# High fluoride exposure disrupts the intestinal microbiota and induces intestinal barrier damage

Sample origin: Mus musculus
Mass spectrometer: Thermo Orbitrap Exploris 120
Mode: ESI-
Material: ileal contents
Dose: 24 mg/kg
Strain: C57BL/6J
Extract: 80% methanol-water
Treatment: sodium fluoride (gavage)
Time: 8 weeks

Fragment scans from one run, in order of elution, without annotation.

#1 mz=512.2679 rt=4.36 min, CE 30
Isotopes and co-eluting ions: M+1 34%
56.920 4
512.266 100

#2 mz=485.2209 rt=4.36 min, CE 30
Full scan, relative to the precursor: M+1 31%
53.914 5
96.960 2
485.216 100

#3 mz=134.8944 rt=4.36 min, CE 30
134.867 4
134.894 100
134.915 1
134.921 1

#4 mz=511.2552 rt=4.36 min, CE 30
56.920 2
511.254 100

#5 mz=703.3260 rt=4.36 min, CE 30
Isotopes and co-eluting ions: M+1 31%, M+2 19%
496.271 1
703.324 100

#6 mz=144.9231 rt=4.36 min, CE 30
100.933 100

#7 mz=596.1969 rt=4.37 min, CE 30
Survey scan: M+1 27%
116.928 12
164.895 7
494.257 5
514.284 35
515.286 65
516.284 66
578.186 6
596.197 100

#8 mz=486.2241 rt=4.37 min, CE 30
53.914 1
54.026 5
96.960 4
116.928 1
329.233 1
486.221 100

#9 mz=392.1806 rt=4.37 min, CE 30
61.988 5
79.957 8
80.965 100
155.107 4
171.102 8
172.106 7
185.117 5
186.122 5
209.118 44
210.121 55
220.072 5
228.132 6
291.090 5
291.195 6
292.093 6
292.199 36
294.215 12
309.207 7
310.210 44
311.222 15
328.220 24
392.179 42

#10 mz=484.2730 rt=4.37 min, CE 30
53.911 1
53.914 5
79.957 1
80.965 1
96.960 3
256.237 1
297.118 1
484.275 100

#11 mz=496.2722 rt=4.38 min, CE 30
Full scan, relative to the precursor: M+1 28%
496.081 1
496.120 1
496.272 100
496.420 1
496.463 1

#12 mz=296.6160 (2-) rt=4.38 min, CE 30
96.960 10
98.956 3
298.117 100
298.617 25
496.272 5
498.274 9

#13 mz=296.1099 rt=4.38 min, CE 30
96.960 100
296.111 27

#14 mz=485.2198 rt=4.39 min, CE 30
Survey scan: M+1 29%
53.914 4
96.960 2
485.218 100

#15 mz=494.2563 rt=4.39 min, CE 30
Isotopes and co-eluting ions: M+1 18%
54.915 6
54.919 37
54.921 5
54.925 18
74.025 5
104.035 14
297.116 5
432.311 19
464.301 100
465.307 4
476.299 4

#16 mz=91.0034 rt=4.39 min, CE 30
44.998 100

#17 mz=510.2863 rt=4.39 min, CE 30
56.696 100
193.035 13

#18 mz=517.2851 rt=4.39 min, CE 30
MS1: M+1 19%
516.285 23
517.081 1
517.285 100
517.490 1

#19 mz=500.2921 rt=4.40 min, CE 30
60.993 1
69.003 1
79.957 1
80.965 1
99.045 1
113.024 1
116.928 1
297.118 4
357.239 1
409.272 2
427.285 3
439.284 16
440.292 1
455.271 1
457.295 6
500.290 100

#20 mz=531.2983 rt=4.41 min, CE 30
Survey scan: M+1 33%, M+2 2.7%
59.030 1
59.034 4
531.297 100

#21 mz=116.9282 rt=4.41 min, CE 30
73.029 3
99.926 1
116.928 100

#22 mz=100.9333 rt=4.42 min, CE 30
59.014 1
73.029 2
100.933 100

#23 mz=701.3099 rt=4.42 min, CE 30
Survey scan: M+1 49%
77.925 4
494.258 1
701.309 100

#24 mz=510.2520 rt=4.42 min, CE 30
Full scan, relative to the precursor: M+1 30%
193.035 1
297.118 1
510.251 100

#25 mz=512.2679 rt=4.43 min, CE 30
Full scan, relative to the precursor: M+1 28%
56.920 4
124.007 1
512.266 100

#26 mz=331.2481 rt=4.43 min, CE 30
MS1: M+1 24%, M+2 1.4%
313.237 2
331.248 100

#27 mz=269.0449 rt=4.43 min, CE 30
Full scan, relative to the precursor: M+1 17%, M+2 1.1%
268.968 1
269.045 100
269.122 1

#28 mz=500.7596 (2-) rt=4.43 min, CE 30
296.616 100
297.118 26

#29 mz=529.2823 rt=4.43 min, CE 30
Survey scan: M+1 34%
297.118 1
529.286 100

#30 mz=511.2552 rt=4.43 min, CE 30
56.920 2
124.007 1
298.116 1
465.322 1
511.254 100

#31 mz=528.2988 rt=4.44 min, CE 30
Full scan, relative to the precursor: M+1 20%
58.701 4
296.616 2
528.298 100

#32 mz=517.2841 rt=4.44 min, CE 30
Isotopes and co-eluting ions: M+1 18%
57.477 3
517.286 100

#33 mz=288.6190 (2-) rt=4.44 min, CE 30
80.965 1
96.960 2
288.618 100
479.265 1
480.276 2

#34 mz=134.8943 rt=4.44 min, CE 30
134.867 4
134.894 100
134.915 1
134.922 1

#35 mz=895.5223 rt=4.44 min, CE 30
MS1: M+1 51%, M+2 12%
487.235 100
488.239 5

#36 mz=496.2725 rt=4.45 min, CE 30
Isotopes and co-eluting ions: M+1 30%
496.081 1
496.120 1
496.272 100
496.463 1

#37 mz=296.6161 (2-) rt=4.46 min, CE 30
96.960 3
296.616 100
496.273 3
497.276 1

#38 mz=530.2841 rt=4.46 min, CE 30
58.922 3
59.034 1
96.960 1
297.119 1
530.289 100

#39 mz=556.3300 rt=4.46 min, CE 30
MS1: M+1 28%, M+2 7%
297.118 1
556.324 100

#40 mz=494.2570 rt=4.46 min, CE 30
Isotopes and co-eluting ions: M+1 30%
54.918 4
494.256 100

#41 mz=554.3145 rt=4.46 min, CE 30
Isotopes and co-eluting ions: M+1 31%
124.007 2
554.314 100

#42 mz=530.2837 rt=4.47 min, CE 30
58.922 2
59.034 53
96.960 4
132.828 3
171.006 2
200.859 3
297.117 2
530.291 100

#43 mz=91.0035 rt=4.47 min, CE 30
44.998 100

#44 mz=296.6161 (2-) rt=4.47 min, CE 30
96.960 32
296.616 58
298.117 100
298.615 7
496.272 9
497.276 29
498.273 9

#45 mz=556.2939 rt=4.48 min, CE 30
297.117 89
496.272 100

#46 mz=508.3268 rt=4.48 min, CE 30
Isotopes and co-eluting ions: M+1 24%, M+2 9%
74.025 4
297.118 6
464.300 89
508.333 100

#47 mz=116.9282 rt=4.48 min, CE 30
73.029 2
99.926 1
116.928 100

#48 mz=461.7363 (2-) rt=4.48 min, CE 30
296.616 100
297.118 26

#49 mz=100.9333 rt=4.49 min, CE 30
59.014 1
73.029 2
100.933 100

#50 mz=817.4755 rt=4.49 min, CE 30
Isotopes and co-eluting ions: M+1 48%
487.235 100
488.239 6

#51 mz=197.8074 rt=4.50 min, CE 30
160.842 23
162.839 65
197.808 100

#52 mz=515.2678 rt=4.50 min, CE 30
514.283 52
515.078 1
515.284 100
515.488 1

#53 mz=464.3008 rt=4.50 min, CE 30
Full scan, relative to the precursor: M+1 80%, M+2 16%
74.025 4
96.960 1
464.299 100

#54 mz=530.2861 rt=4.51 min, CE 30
58.922 3
59.034 1
200.858 1
201.859 2
297.118 33
298.117 3
530.288 100

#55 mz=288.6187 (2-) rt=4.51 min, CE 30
96.960 2
288.618 100
479.260 1
480.276 2

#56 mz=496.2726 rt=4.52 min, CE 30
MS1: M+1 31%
496.081 1
496.120 1
496.272 100
496.463 1

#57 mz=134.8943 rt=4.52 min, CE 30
134.867 3
134.894 100
134.922 1

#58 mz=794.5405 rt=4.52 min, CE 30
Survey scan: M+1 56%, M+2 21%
464.300 100
465.304 8
496.273 4

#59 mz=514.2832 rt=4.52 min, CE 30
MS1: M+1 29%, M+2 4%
514.080 1
514.282 100
514.443 1
514.484 1

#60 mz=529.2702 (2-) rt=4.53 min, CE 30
296.616 100
297.118 24

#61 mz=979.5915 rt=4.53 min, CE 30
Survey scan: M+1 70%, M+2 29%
514.282 100
515.282 7

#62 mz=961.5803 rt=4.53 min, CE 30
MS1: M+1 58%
496.272 100
497.275 6

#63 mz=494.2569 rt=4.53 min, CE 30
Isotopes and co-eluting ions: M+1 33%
54.918 4
289.120 1
464.300 1
494.255 100
